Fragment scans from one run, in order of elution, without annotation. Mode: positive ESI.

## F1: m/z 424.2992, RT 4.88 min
strong (>30%): 245.1503 335.2330 353.2424 355.2579 371.2524
medium (5-30%): 131.0838 145.0998 159.1135 161.1298 171.1163 173.1290 199.1457 209.1295 225.1592 227.1378 235.1443 253.1593 267.1677 271.1660 285.1772 297.1783 317.2195 336.2367 337.2427 354.2464 356.2580 372.2547 373.2620

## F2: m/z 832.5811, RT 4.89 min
strong (>30%): 353.2418 371.2554 389.2621 429.2543
medium (5-30%): 129.0980 136.0718 183.0991 204.0817 245.1461 247.0642 260.0999 271.1648 335.2332 336.2312 337.2454 354.2494 355.2540 356.2626 372.2565 373.2649 374.2685 390.2674 407.2741 424.3006 426.3137 427.2355 430.2547 447.2633

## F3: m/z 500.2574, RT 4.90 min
strong (>30%): 197.1152 211.1308
medium (5-30%): 196.1095 198.1194 210.1242 212.1340
weak (<5%): 211.0947 500.2583

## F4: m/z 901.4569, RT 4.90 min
strong (>30%): 201.1208 229.1156 344.1402 604.2895 729.3583
medium (5-30%): 120.0777 136.0747 173.1240 189.0835 228.1768 233.1626 261.1510 263.0587 272.1682 345.1474 348.1842 429.2275 429.2552 457.2261 458.2291 491.2087 491.2501 558.2783 730.3628 789.3309 804.3969 842.4313 893.4502

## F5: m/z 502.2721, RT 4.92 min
strong (>30%): 197.1152 211.0945 211.1307 502.2725
medium (5-30%): 114.0542 183.1014 196.1089 198.1193 210.0874 212.0990 212.1344
weak (<5%): 179.0906 184.0833 210.1257 487.2416 500.2593

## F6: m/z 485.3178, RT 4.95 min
strong (>30%): 197.1152
medium (5-30%): 145.0982 159.1126 161.1317 182.0923 185.1309 196.1095 198.1169 211.0961 233.1480 447.2440
weak (<5%): 93.0693 107.0869 151.0344 171.1140 173.1297 175.1467 177.1242 183.1001 187.1445 195.1368 201.1593 205.1539 212.0935 213.1554 215.1367 217.1559 234.1542

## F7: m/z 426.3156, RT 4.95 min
strong (>30%): 159.1147 355.2577
medium (5-30%): 105.0681 133.1012 145.0980 147.1137 161.1294 173.1320 175.1445 177.1255 181.1190 185.1311 187.1452 193.1210 195.1340 199.1454 211.1457 213.1611 215.1776 235.1667 319.2357 337.2476 356.2620 373.2679
weak (<5%): 135.1162 227.1738 247.1641 254.1993

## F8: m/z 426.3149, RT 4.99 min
strong (>30%): 159.1139 355.2577
medium (5-30%): 119.0832 131.0831 133.0985 145.0989 147.1146 149.1306 157.0981 161.1307 171.1127 173.1281 175.1463 185.1321 187.1481 193.1174 195.1348 199.1433 213.1611 215.1732 227.1758 241.1915 254.1973 319.2356 337.2453 338.2534 356.2599 373.2668

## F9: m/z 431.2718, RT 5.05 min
strong (>30%): 183.0991
medium (5-30%): 135.1162 182.0925 184.1017 294.2419 429.2543
weak (<5%): 105.0767 147.1087 152.1487 153.0613 157.0966 174.1406 177.1248 187.1033 215.1436 216.1393 227.0573 265.0957 268.1991 276.2257 295.2487 299.1835 390.2526 395.2828 408.2432 413.3034 429.2979 431.2687

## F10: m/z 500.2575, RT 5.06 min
strong (>30%): 197.1147 211.1306
medium (5-30%): 210.1259 212.1339 500.2560
weak (<5%): 196.1084 198.1172 211.0955

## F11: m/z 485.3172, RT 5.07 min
strong (>30%): 197.1151
medium (5-30%): 95.0842 105.0720 107.0841 119.0853 145.1007 147.1149 149.1301 159.1135 161.1263 173.1318 175.1212 175.1456 177.1249 182.0940 183.1018 184.1029 185.1314 187.1424 189.1619 198.1206 199.1467 201.1592 213.1120 219.1335 231.1356 245.1504 423.2829

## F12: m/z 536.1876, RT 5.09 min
strong (>30%): 183.0997
medium (5-30%): 182.0934 184.1039 263.0550
weak (<5%): 262.0477 264.0566

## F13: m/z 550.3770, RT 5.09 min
strong (>30%): 195.0996 196.1070 277.0711 339.2626 497.3284 498.3336
medium (5-30%): 135.1143 159.0735 197.1113 215.1740 225.1583 229.1557 241.1139 278.0763 321.2544 335.1910 340.2667 453.3466 471.3524 472.3519 499.3344 514.3546 515.3467 532.3704 550.3760
weak (<5%): 177.1237 276.0633 279.0681

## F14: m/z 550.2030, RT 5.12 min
strong (>30%): 195.0996 196.1067 277.0704
medium (5-30%): 197.1095 276.0658 278.0729 497.3279
weak (<5%): 159.0714 194.0933 213.1101 279.0708 339.2597 498.3264

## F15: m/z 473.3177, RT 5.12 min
strong (>30%): 199.0945 274.1391
medium (5-30%): 133.0993 146.0583 159.1156 161.1309 164.0674 171.1012 173.1291 183.1006 198.0876 200.0963 275.1430 397.2664 455.3088
weak (<5%): 131.0832 145.0974 147.1162 175.1455 185.1309 187.1454 189.1609 199.1448 201.1602 219.1340 357.2766 437.2955 473.3128

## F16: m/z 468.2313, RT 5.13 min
strong (>30%): 195.0995
medium (5-30%): 146.0563 194.0945 196.1026 198.0884 199.0940 274.1400 468.2293
weak (<5%): 164.0688 166.0779 183.0982 197.1131 256.1294

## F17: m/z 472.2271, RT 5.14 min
strong (>30%): 199.0942
medium (5-30%): 146.0575 164.0673 171.1010 183.1009 198.0875 200.0979 274.1392
weak (<5%): 275.1403

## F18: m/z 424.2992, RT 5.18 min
strong (>30%): 355.2575
medium (5-30%): 147.1142 159.1137 161.1300 173.1280 207.1341 211.1442 213.1604 245.1509 247.1660 259.1654 261.1813 273.1804 337.2468 356.2601 373.2684 389.2615
weak (<5%): 145.0989 171.1130 195.1342 199.1454 201.1590 227.1742 229.1548 231.1689 235.1637 353.2408 374.2734

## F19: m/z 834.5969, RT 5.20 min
strong (>30%): 355.2575 373.2677
medium (5-30%): 356.2609 374.2707 391.2784 426.3158 427.3180
weak (<5%): 337.2463 357.2645 375.2740 431.2695 817.5703

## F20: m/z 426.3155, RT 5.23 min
strong (>30%): 355.2583
medium (5-30%): 145.0996 147.1136 159.1138 199.1462 213.1603 245.1500 255.2068 259.1667 261.1828 337.2464 356.2594 373.2656
weak (<5%): 84.0765 107.0882 131.0858 133.1001 175.1445 189.1238 189.1617 214.1613 227.1396 227.1764 241.1919 254.1997 273.1781 313.2077 319.2340

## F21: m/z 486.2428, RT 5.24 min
strong (>30%): 197.1158
medium (5-30%): 105.0687 109.0993 133.0988 159.1128 161.1320 171.1152 173.1292 175.1448 183.0988 187.1454 191.1406 196.1071 198.1171 201.1596 215.1393 407.2825
weak (<5%): 81.0770 119.0830 135.0788 145.1022 147.1162 189.1599 205.1535 215.1748 219.1342 425.2941 439.3079

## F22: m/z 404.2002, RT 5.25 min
strong (>30%): 105.0689 121.0631
medium (5-30%): 93.0694 106.0719 111.0424 129.0526 147.0624
weak (<5%): 91.0542 99.0438 103.0523 119.0481 122.0671

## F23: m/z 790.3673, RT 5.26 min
strong (>30%): 105.0690 121.0632 267.1180 387.1738
medium (5-30%): 106.0723 129.0529 147.0631 268.1219 388.1766 409.1546
weak (<5%): 111.0416 119.0482 122.0673 281.0971 369.1643 389.1790 404.1978

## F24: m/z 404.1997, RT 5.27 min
strong (>30%): 105.0688 121.0628
medium (5-30%): 93.0695 106.0723 129.0525 147.0609
weak (<5%): 83.0496 91.0536 103.0523 105.0403 111.0420 119.0473 267.1170

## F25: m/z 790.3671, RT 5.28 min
strong (>30%): 105.0684 121.0636 267.1160 387.1747 409.1532
medium (5-30%): 93.0700 106.0722 119.0457 122.0675 129.0531 136.0737 147.0617 183.0993 268.1232 388.1764 410.1636
weak (<5%): 111.0415 129.0999 148.0670 149.0756 159.0859 251.1028 261.1604 281.1007 337.0977 389.1793 404.1972 453.3022

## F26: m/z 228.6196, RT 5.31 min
strong (>30%): 183.0997
medium (5-30%): 146.0587 165.0692 166.0737 167.0784 174.0543 181.0841 182.0930 184.1039 199.0694
weak (<5%): 116.0600 128.0490 129.0304 131.0712 147.0410 159.0633 162.0511 163.0597 164.0662 168.0757 169.0822 175.0539 200.0735

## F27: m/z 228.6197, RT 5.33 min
strong (>30%): 183.1002
medium (5-30%): 166.0721 167.0780 174.0544 182.0897 184.1023 199.0731
weak (<5%): 99.0302 105.0326 114.0366 131.0695 134.0587 137.1033 141.0533 147.0396 155.0801 156.0443 160.0698 165.0780 169.0831 181.0820 185.1123 190.0751 194.9658 195.0880 198.0614 200.0768 227.0863

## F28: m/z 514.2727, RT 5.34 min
strong (>30%): 213.1097 227.1257 514.2737
medium (5-30%): 212.1024 214.1152 226.1186 228.1278 499.2490
weak (<5%): 225.1101 500.2508

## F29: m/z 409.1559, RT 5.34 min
strong (>30%): 409.1577
medium (5-30%): 95.0890 105.0751 114.0903 119.0822 121.1014 133.1010 140.0706 159.0255 172.1140 173.0710 177.1719 178.1318 187.1472 196.0983 197.1133 197.1464 199.1439 202.1090 211.1385 213.1614 217.2471 255.2049 259.1963 316.0438 341.2428 347.2136
weak (<5%): 106.0711

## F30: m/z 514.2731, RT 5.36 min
strong (>30%): 213.1099 227.1259 514.2740
medium (5-30%): 195.0995 196.1068 212.1049 214.1168 225.1107 226.1198 228.1307 499.2572
weak (<5%): 95.0849 135.1161 145.1005 157.0987 159.1152 183.1025 189.1614 190.1622 191.1419 197.1153 211.0976 321.2140 439.3183 495.2671 500.2505 511.2863 512.2972

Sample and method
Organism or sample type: Mus musculus
Acquired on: impact
Study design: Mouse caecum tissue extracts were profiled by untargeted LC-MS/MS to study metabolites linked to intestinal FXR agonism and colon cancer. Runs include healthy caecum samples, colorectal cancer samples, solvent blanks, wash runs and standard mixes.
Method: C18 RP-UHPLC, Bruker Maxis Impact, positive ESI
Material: caecum tissue
Health: healthy
Extract: methanol-water (1:1)
Project: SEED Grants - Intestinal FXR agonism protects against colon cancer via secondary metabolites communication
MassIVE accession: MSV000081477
